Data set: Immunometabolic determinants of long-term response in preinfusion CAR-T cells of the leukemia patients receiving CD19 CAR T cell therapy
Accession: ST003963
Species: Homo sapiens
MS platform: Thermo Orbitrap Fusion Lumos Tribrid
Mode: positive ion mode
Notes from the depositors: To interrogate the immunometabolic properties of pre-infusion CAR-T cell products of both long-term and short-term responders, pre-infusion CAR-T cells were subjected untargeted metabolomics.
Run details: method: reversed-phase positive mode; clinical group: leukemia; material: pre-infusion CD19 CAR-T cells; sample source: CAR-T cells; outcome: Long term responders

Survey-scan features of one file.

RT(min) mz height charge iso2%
4.18 291.0701 1.0e6 - -
4.18 201.0697 8.3e5 - -
4.18 127.0865 6.8e5 - -
4.18 131.0815 4.2e5 - -
4.18 202.1074 3.6e5 - -
4.18 153.0659 3.3e5 - -
4.18 267.0143 3.0e5 - -
4.18 102.0130 2.5e5 - -
4.19 399.1183 1.3e6 - -
4.19 574.1485 1.1e6 - -
4.19 581.1659 8.1e5 - -
4.19 202.0884 7.8e5 - -
4.19 393.1011 7.0e5 - -
4.19 183.0846 6.6e5 - -
4.19 178.2842 5.6e5 - -
4.19 103.0541 5.3e5 - -
4.19 251.0421 4.2e5 - -
4.19 128.9507 3.2e5 - -
4.19 675.5300 2.3e5 - -
4.20 523.2129 1.4e6 1 -
4.20 211.0535 1.2e6 - -
4.20 587.1829 1.1e6 - -
4.20 552.1666 1.1e6 - -
4.20 103.0496 9.9e5 - -
4.20 133.0558 9.4e5 - -
4.20 575.1531 8.9e5 - -
4.20 387.0915 8.4e5 - -
4.20 545.1949 8.0e5 - -
4.20 718.2483 6.8e5 - -
4.20 409.0740 5.9e5 - -
4.20 106.0731 5.1e5 - -
4.20 377.1367 4.8e5 - -
4.20 149.0790 4.7e5 - -
4.20 137.0789 4.6e5 - -
4.20 165.0743 4.4e5 - -
4.20 543.1718 4.1e5 - -
4.20 169.9772 3.1e5 - -
4.20 149.0595 2.5e5 - -
4.20 107.0490 1.9e5 - -
4.21 668.3446 1.0e6 - -
4.21 597.1384 5.1e5 - -
4.21 136.0756 2.6e5 - -
4.22 235.0646 1.7e5 - -
4.23 462.1464 2.2e5 - -
4.23 131.0523 2.1e5 - -
4.24 708.8751 3.6e5 - -
4.24 219.0799 3.4e5 - -
4.24 187.1078 2.9e5 - -
4.24 173.0920 2.5e5 - -
4.24 503.1078 2.4e5 - -
4.24 145.1336 1.8e5 - -
4.26 217.1047 5.1e5 - -
4.26 240.1808 2.1e5 - -
4.26 613.2774 1.9e5 3 -
4.27 158.0028 1.1e6 - -
4.27 203.0484 5.1e5 - -
4.28 118.0862 1.3e6 1 -
4.28 231.0841 4.5e5 - -
4.28 186.9564 2.6e5 - -
4.28 498.0180 1.8e5 2 -
4.29 220.1180 7.0e5 - -
4.29 663.6882 6.1e5 3 -
4.29 790.3346 3.8e5 2 -
4.29 242.1001 2.8e5 - -
4.29 730.3810 2.8e5 1 -
4.29 711.8228 2.6e5 2 -
4.30 730.7152 7.2e5 2 -
4.30 626.6146 5.3e5 - -
4.30 626.3279 5.1e5 - -
4.30 626.4714 4.4e5 - -
4.30 731.0490 4.1e5 - -
4.30 113.1072 4.0e5 - -
4.30 626.7577 2.8e5 - -
4.30 876.6556 2.8e5 - -
4.30 1095.5674 2.6e5 - -
4.30 626.1848 2.1e5 - -
4.30 1095.3162 1.8e5 2 -
4.30 876.8567 1.8e5 - -
4.31 730.5483 6.0e5 3 -
4.31 474.1733 4.1e5 1 -
4.31 737.5529 1.7e5 - -
4.31 136.1120 1.6e6 1 -
4.31 113.9636 8.4e5 - -
4.31 623.3183 4.8e5 - -
4.31 711.9336 4.1e5 1 -
4.31 831.0889 3.8e5 - -
4.31 623.4434 3.5e5 - -
4.31 830.4205 2.5e5 - -
4.31 712.7924 2.4e5 - -
4.31 831.4239 2.1e5 - -
4.32 712.2197 9.3e5 - -
4.32 712.3629 8.5e5 - -
4.32 712.5063 7.9e5 - -
4.32 712.0767 7.2e5 - -
4.32 830.7550 6.3e5 - -
4.32 830.5876 4.1e5 3 -
4.32 143.0396 4.1e5 - -
4.32 222.1490 4.0e5 - -
4.32 712.6490 3.5e5 - -
4.32 113.0345 3.4e5 - -
